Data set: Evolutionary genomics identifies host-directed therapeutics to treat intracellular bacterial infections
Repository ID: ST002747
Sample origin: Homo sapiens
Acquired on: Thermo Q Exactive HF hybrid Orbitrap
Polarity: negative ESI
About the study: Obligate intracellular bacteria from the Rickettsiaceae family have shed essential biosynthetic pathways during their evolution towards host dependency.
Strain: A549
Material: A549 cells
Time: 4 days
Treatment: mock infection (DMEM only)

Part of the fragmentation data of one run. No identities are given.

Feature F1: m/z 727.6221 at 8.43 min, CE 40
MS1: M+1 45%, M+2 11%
61.987 100
301.781 1

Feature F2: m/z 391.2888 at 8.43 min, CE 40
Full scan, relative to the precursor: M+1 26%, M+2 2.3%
59.013 100
301.781 5
331.267 2

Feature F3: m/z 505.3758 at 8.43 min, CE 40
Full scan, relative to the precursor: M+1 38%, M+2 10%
59.013 100
79.112 2
120.965 2
301.810 4
445.354 8

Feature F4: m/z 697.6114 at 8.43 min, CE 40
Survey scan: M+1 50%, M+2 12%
61.987 100
115.872 2
121.101 2
301.789 10
530.724 2

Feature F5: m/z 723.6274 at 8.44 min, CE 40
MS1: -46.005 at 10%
61.987 100
74.897 1
274.957 2
301.796 10
361.370 2
454.020 2
632.185 2
666.391 2

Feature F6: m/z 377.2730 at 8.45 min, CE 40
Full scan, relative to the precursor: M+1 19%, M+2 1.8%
52.339 64
57.152 58
88.144 55
94.723 59
120.395 60
123.245 57
134.799 55
301.798 100
318.877 64
344.597 67

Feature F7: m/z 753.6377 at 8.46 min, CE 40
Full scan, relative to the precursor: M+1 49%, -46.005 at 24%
61.987 100
202.960 3
277.310 2
297.295 2
301.801 5
411.936 3

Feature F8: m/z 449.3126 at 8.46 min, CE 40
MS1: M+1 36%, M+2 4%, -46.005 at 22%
54.949 47
54.997 46
63.899 45
301.788 100
382.710 47

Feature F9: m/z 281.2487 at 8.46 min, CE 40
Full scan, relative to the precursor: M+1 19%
70.310 1
281.248 100

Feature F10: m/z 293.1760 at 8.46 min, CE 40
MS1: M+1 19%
96.959 11
136.088 17
177.091 8
192.115 19
193.159 40
220.146 50
221.154 100
236.105 71
249.184 14
293.177 41

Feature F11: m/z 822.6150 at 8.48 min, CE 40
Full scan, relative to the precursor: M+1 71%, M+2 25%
59.022 3
61.987 100
169.925 3
237.130 3
301.803 4
495.556 3
747.535 3
752.575 3

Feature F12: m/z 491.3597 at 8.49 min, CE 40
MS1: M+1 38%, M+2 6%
116.085 54
210.036 55
301.801 100
360.191 63
408.379 60
435.957 56

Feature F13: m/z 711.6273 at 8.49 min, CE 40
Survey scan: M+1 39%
53.069 3
59.013 3
61.987 100
70.937 3
91.053 3
301.775 4
301.811 4
507.831 3
555.156 3
572.945 3

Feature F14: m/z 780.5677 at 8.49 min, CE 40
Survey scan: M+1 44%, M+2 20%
61.987 100
86.027 3
123.952 4
253.712 3
301.789 7

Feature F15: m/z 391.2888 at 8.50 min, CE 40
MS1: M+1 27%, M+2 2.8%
59.013 100
267.851 1
301.806 3
331.269 2

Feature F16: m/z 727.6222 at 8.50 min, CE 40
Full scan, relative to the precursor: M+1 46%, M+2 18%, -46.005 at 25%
59.709 5
61.987 100
65.825 4
81.813 4
90.593 4
92.262 4
140.245 5
248.912 4
301.805 6

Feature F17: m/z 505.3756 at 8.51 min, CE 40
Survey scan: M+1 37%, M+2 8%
59.013 100
97.981 2
301.783 12
445.355 7

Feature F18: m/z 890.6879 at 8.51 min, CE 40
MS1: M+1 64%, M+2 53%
101.997 21
208.162 24
301.788 57
330.876 24
406.077 23
614.417 22
683.606 23
854.703 100
890.690 59

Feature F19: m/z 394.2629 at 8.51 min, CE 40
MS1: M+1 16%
53.044 13
59.013 22
61.987 72
138.925 11
301.785 100

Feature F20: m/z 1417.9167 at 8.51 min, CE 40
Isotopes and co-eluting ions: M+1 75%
152.995 21
253.217 56
279.233 21
301.778 4
305.250 4
310.972 3
386.691 4
1147.348 4
1175.414 3
1417.916 100

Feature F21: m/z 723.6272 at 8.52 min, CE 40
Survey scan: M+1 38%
61.987 100
105.007 3
301.795 27
587.272 4
645.892 3
716.045 3

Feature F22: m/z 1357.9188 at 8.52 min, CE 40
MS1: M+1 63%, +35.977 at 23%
96.969 7
152.995 45
253.217 100
267.234 33
301.801 7
389.211 19
407.224 6
643.435 28
657.450 35
1357.916 80

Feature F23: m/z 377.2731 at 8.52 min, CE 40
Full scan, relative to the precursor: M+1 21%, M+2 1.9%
66.906 28
98.024 26
301.773 100
301.815 53

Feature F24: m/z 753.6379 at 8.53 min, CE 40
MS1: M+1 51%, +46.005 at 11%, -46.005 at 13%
61.987 100
75.074 3
241.290 4
301.796 8
322.027 4
393.183 4

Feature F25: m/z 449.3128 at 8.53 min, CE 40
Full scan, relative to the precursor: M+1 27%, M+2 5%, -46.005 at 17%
50.232 19
57.999 19
68.382 18
68.783 19
87.249 17
124.620 19
147.746 19
227.624 22
293.325 21
301.799 100

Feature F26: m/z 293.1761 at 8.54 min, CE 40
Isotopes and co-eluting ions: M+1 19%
71.013 6
96.959 15
136.088 20
192.115 20
193.159 33
220.147 49
221.154 100
236.105 67
249.185 13
293.177 47

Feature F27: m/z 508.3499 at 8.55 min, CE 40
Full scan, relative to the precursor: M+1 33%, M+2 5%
59.013 46
61.987 100
80.879 28
301.802 58

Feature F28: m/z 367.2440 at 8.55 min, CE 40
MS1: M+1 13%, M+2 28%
107.453 82
134.357 93
142.594 82
232.875 96
301.807 100

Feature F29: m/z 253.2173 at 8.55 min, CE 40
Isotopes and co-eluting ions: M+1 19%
242.767 2
253.217 100

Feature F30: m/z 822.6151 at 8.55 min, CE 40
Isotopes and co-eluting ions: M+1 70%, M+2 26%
61.987 100
146.852 3
212.768 2
301.795 11

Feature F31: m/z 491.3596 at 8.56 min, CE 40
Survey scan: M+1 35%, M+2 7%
216.000 46
262.982 44
301.772 83
301.813 100

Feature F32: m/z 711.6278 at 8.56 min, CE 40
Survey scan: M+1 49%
59.013 4
61.987 100
82.839 2
129.434 2
301.790 11

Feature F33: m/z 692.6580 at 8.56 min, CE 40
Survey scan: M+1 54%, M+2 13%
59.013 100
67.972 3
301.792 5
545.705 3
632.638 6

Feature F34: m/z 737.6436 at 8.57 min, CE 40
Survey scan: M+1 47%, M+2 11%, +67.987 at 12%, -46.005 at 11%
59.013 2
61.987 100
97.119 1
162.969 1
301.771 4
301.813 2

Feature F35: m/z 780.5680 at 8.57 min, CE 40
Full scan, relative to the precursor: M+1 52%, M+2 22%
61.987 100
169.042 3
231.867 4
301.792 5
358.374 4

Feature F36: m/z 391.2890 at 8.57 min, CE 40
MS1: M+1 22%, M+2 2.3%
59.013 100
331.268 1

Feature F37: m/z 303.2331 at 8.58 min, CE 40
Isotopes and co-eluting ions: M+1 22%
204.025 10
303.233 100

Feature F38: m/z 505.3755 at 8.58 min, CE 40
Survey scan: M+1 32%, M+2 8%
59.013 100
64.053 2
192.077 3
219.894 3
301.785 25
433.341 3
445.350 6
486.229 3
501.488 3

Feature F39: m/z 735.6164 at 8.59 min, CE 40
59.013 100
61.987 4
84.966 4
158.890 4
302.832 5
418.403 8
419.409 14
487.289 5
572.305 5
675.651 52

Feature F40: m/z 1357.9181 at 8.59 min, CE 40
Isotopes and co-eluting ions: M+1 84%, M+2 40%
152.995 51
227.203 6
253.217 100
267.234 28
281.247 10
301.797 21
389.211 22
643.434 23
657.453 22
1357.920 94

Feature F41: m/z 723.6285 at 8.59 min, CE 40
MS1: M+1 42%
61.987 100
80.662 3
123.547 3
237.131 3
301.779 9

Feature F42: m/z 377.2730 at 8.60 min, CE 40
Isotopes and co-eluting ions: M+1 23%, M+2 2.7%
69.306 16
93.337 19
161.446 18
294.731 17
301.800 100

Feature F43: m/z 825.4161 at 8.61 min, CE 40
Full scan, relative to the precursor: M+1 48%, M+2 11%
61.987 100
103.861 2
301.797 10
758.509 2

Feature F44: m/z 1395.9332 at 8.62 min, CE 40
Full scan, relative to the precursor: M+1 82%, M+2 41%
152.995 59
253.217 95
277.217 15
279.233 13
281.249 28
389.209 23
667.437 25
669.452 13
671.468 18
1395.933 100

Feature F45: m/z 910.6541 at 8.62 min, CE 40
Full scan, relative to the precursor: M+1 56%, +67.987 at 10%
78.958 12
281.248 100
301.805 13
328.769 8
367.358 38
482.102 9
828.652 62

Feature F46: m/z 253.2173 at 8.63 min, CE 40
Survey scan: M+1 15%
180.843 1
253.217 100

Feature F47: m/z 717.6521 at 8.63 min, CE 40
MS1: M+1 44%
83.024 29
109.907 35
301.792 64
418.403 31
627.522 56
674.643 100

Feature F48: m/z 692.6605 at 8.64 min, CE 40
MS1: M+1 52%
59.013 100
242.136 1
301.764 2
301.807 4
632.640 7
649.637 5

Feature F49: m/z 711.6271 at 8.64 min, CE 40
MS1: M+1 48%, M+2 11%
61.987 100

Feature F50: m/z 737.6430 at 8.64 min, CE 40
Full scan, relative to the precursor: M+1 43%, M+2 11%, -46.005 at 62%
61.987 100
88.003 3
301.770 1

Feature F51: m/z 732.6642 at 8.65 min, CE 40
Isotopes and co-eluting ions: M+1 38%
53.930 2
74.040 2
80.916 3
83.024 100
91.061 2
218.928 2
301.795 3
362.848 2
545.624 2

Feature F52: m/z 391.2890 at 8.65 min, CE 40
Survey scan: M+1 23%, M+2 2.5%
59.013 100
301.778 4
331.269 2

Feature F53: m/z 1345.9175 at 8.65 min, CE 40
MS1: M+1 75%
152.995 57
227.202 44
253.217 100
281.249 30
389.210 20
617.421 28
643.432 7
645.451 10
671.467 33
1345.919 89

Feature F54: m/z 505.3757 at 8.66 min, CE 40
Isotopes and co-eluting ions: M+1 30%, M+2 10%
59.013 100
96.860 3
98.852 3
100.912 4
257.925 4
301.776 13
301.818 7
445.356 7

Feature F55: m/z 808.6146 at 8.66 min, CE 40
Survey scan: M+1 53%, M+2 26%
95.951 2
99.925 3
100.933 7
115.920 100
158.974 35
162.873 2
252.859 3
287.029 2
301.794 10
511.383 2

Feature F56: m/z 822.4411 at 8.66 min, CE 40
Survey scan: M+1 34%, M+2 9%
59.013 100
61.987 60
107.051 5
295.245 5
301.795 16
466.741 5
482.353 6
493.686 5
527.629 6
610.389 6

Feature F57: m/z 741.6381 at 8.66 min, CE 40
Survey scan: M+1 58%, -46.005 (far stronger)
61.987 100
70.056 2
113.019 2
157.928 2
301.774 3
301.810 4

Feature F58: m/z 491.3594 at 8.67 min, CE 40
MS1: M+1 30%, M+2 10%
57.542 66
59.329 72
60.399 72
60.885 66
62.415 82
76.276 72
107.455 100
140.627 74
294.792 73
301.785 81

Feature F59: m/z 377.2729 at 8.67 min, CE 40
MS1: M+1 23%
62.463 23
62.855 23
77.416 26
80.570 22
85.234 27
141.054 24
157.769 24
301.781 100

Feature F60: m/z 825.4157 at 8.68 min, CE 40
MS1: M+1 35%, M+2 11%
60.067 1
61.987 100
66.923 1
92.910 1
301.765 2
301.807 5
478.872 2

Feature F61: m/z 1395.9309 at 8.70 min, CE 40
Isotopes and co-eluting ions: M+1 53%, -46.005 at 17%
152.995 33
227.201 8
253.217 61
254.220 19
281.248 20
301.791 18
389.208 7
667.435 6
671.470 8
1395.926 100

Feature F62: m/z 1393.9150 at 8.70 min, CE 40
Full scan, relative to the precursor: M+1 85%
152.995 29
154.877 3
253.217 95
254.944 5
281.249 23
301.782 4
389.209 3
801.411 5
829.440 6
1393.916 100

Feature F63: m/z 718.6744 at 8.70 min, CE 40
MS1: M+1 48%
59.013 100
262.850 4
301.788 9

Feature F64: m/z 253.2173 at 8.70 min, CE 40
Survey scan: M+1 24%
71.888 1
253.217 100

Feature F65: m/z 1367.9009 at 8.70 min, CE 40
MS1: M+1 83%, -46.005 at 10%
151.988 4
152.995 25
227.201 27
253.217 56
254.945 5
281.249 18
301.778 4
775.385 4
829.443 3
1367.900 100

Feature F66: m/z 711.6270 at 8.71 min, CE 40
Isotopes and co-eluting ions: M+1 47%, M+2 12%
61.987 100
301.784 2

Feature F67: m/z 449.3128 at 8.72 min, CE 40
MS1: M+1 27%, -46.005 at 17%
89.921 39
92.120 39
301.772 100
301.813 85
374.200 37

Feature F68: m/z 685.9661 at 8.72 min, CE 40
78.958 11
96.968 4
98.115 4
152.995 16
253.217 100
254.222 16
281.248 41
301.778 7
301.812 4
389.208 11

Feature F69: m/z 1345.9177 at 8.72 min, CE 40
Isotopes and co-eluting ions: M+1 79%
152.995 59
227.201 48
253.217 100
281.249 34
389.210 17
617.419 25
643.434 12
645.450 10
671.466 26
1345.916 93

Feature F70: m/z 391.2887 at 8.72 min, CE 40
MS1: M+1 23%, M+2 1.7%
59.013 100
193.200 1
222.907 1
223.092 1
301.802 2
331.268 2
337.012 1

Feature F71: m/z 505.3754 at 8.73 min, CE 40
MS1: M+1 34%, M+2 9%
59.013 100
70.038 2
73.023 2
85.866 2
301.785 5
331.655 2
335.145 2
445.352 7

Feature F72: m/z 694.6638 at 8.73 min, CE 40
59.013 63
60.016 7
263.239 8
349.347 10
366.377 5
367.360 6
392.388 25
610.116 4
648.631 100
651.805 5

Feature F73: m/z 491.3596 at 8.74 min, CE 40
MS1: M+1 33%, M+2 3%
50.425 28
56.426 34
64.144 31
88.355 32
94.722 29
192.635 34
215.826 31
301.792 100
316.350 34

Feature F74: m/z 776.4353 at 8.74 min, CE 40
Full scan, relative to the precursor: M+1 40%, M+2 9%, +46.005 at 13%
61.988 4
301.799 5
451.452 100
776.433 34

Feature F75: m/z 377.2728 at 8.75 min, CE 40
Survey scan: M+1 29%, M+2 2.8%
56.818 46
103.878 50
237.409 52
301.786 100
333.029 55

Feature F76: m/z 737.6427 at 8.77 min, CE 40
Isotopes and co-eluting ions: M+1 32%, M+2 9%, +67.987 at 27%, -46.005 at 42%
53.493 4
57.160 3
61.987 100
64.140 4
121.849 4
140.064 4
178.356 4

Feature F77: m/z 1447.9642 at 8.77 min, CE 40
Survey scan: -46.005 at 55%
152.995 66
253.217 69
279.233 48
281.249 35
301.791 12
389.208 14
693.450 17
697.484 14
719.470 18
1447.965 100

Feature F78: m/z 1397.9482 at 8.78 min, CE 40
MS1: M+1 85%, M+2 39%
152.995 48
253.217 82
279.233 40
281.249 25
389.210 18
643.436 15
669.451 25
671.467 25
697.482 15
1397.948 100

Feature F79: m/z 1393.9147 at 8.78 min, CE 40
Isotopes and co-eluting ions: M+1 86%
152.995 26
154.877 3
227.202 3
253.217 82
254.945 5
279.232 3
281.249 22
801.412 5
829.446 3
1393.914 100

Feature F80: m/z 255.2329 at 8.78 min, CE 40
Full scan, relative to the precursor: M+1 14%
75.978 1
255.233 100

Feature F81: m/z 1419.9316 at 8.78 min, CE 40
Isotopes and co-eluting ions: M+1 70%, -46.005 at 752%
134.984 3
152.995 29
253.217 65
254.944 5
279.233 29
281.249 23
301.781 4
827.421 3
829.449 4
1419.933 100

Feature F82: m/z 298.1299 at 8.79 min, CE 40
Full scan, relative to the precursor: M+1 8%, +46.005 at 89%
60.974 31
148.023 6
166.032 22
184.015 5
184.043 100

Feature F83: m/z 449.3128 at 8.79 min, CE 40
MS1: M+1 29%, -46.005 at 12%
98.089 37
116.109 36
248.035 33
301.777 100
301.819 51
402.145 39

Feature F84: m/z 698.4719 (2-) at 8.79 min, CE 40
152.995 19
253.217 100
254.220 7
279.233 42
281.249 58
301.780 11
389.210 9
415.225 8
506.314 4
739.320 4

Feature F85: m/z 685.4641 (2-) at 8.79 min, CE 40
152.994 15
227.203 4
253.217 100
254.221 7
279.232 5
281.249 46
389.211 16
417.242 4
463.291 3
1117.705 4

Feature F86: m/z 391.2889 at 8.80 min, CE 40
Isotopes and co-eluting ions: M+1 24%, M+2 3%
59.013 100
224.116 1
301.763 2
301.805 7
331.266 3

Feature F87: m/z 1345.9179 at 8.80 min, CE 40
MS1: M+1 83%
152.995 65
227.201 57
253.217 98
281.249 35
389.212 18
617.417 23
643.435 16
645.449 19
671.467 24
1345.914 100

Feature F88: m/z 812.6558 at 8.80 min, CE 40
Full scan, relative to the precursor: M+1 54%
78.958 33
193.818 12
213.177 12
301.793 17
365.343 100
393.374 98
571.252 11
812.656 44

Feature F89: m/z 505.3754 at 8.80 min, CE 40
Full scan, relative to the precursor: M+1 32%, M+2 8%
59.013 100
99.856 2
301.804 3
445.354 6

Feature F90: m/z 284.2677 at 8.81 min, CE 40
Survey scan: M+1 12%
53.004 5
87.986 4
89.057 4
236.967 5
246.829 5
284.268 100

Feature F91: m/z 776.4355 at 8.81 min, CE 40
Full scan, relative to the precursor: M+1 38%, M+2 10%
61.987 2
180.206 2
275.333 2
301.793 5
451.452 100
776.435 38

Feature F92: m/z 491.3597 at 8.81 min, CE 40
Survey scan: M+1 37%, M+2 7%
65.113 36
75.345 38
76.526 38
92.632 46
96.500 36
99.303 36
107.871 36
111.627 36
301.790 100
337.566 52

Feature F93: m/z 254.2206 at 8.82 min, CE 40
64.070 8
73.957 7
156.179 7
216.996 8
242.859 9
242.886 9
254.220 100

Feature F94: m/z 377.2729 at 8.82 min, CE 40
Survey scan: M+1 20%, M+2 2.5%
52.800 59
70.916 56
108.386 50
301.804 100

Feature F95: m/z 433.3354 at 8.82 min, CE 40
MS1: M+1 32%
59.013 100
62.928 19
112.004 19
115.986 16
301.793 37
310.114 18
370.697 19

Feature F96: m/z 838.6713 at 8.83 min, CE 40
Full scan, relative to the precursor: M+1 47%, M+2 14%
148.923 16
199.892 17
301.802 24
391.358 81
393.374 100
464.872 16
614.184 16
702.431 20
767.376 18
838.666 34

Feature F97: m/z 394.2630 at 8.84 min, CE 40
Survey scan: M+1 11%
58.707 30
61.987 100
78.456 26
127.622 24
164.460 34
225.523 28
225.671 27
301.791 42

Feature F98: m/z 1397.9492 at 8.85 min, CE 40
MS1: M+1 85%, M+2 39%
152.995 54
253.217 89
279.233 39
281.249 31
389.210 20
643.435 12
669.451 28
671.467 27
697.483 12
1397.949 100

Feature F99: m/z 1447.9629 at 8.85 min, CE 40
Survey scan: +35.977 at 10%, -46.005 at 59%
152.995 46
253.217 49
279.234 31
281.248 32
301.793 19
389.212 9
671.461 10
693.454 13
719.459 10
1447.961 100

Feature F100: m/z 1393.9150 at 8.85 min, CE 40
134.984 3
152.995 22
154.878 4
227.202 7
253.217 63
279.234 8
281.249 19
301.804 11
801.407 5
1393.916 100

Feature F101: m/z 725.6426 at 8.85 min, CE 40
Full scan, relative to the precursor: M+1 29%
61.987 100
121.103 5
146.960 6
301.789 10
561.428 6

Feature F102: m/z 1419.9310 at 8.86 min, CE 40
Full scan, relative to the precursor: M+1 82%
134.984 2
152.995 25
214.951 2
253.217 56
254.944 4
279.233 24
281.249 20
827.421 4
829.440 4
1419.932 100

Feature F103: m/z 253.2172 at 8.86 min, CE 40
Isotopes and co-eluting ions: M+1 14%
215.756 2
253.217 100

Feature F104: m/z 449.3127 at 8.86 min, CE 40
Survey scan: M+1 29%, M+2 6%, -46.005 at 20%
94.048 37
147.160 38
301.775 100
400.850 42
404.753 40

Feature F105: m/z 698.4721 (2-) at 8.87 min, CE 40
152.994 22
253.217 100
279.233 49
281.249 55
301.795 33
389.210 18
415.226 6
417.238 6
698.481 10
1143.727 6

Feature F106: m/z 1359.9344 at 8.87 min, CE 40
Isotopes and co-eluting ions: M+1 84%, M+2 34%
152.995 53
227.201 28
241.218 15
253.218 73
267.234 34
281.249 33
301.790 9
631.435 17
671.465 20
1359.937 100

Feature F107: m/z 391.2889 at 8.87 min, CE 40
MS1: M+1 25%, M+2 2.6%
59.013 100
108.080 1
301.809 3
331.268 2
348.801 1

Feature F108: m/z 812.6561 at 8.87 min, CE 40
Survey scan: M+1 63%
68.008 9
78.958 24
126.131 10
256.791 9
301.787 24
365.343 95
393.375 100
401.867 9
606.961 10
812.653 43

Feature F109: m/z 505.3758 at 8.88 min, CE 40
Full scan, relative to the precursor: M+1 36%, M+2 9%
59.013 100
235.113 2
301.798 5
373.200 2
403.746 2
445.353 8
483.296 3

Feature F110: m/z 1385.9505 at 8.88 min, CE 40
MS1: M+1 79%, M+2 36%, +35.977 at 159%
152.995 63
253.217 96
267.233 40
281.249 22
301.801 18
389.210 22
643.437 16
657.455 20
671.469 20
1385.949 100

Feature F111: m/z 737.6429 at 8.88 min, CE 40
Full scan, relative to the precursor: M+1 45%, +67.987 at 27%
58.710 4
61.987 100
107.002 4
114.507 4

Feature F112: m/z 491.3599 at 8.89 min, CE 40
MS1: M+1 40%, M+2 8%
67.168 48
90.931 47
93.099 46
108.198 50
113.527 47
153.525 44
173.696 46
301.810 100

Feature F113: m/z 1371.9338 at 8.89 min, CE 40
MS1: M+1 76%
96.968 7
152.995 58
227.202 13
253.217 100
279.232 9
281.249 30
389.209 19
643.434 28
671.466 23
1371.932 89

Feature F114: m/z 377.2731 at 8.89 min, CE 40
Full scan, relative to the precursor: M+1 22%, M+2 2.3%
78.940 63
196.875 71
282.734 55
301.793 100

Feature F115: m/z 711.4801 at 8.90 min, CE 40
59.013 36
61.987 100
78.958 15
152.993 14
253.219 55
279.232 30
281.249 46
301.787 24
305.248 14
651.647 47

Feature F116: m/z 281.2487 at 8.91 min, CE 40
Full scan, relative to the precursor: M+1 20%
70.310 1
281.249 100

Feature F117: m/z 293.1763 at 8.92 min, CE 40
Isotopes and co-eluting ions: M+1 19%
71.013 8
96.959 25
136.089 19
192.115 20
193.159 41
220.147 51
221.154 100
236.105 65
249.185 13
293.178 50

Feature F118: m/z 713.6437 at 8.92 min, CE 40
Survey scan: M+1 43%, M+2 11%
61.987 100
142.002 2
301.792 10
319.273 3
462.790 3
520.929 2
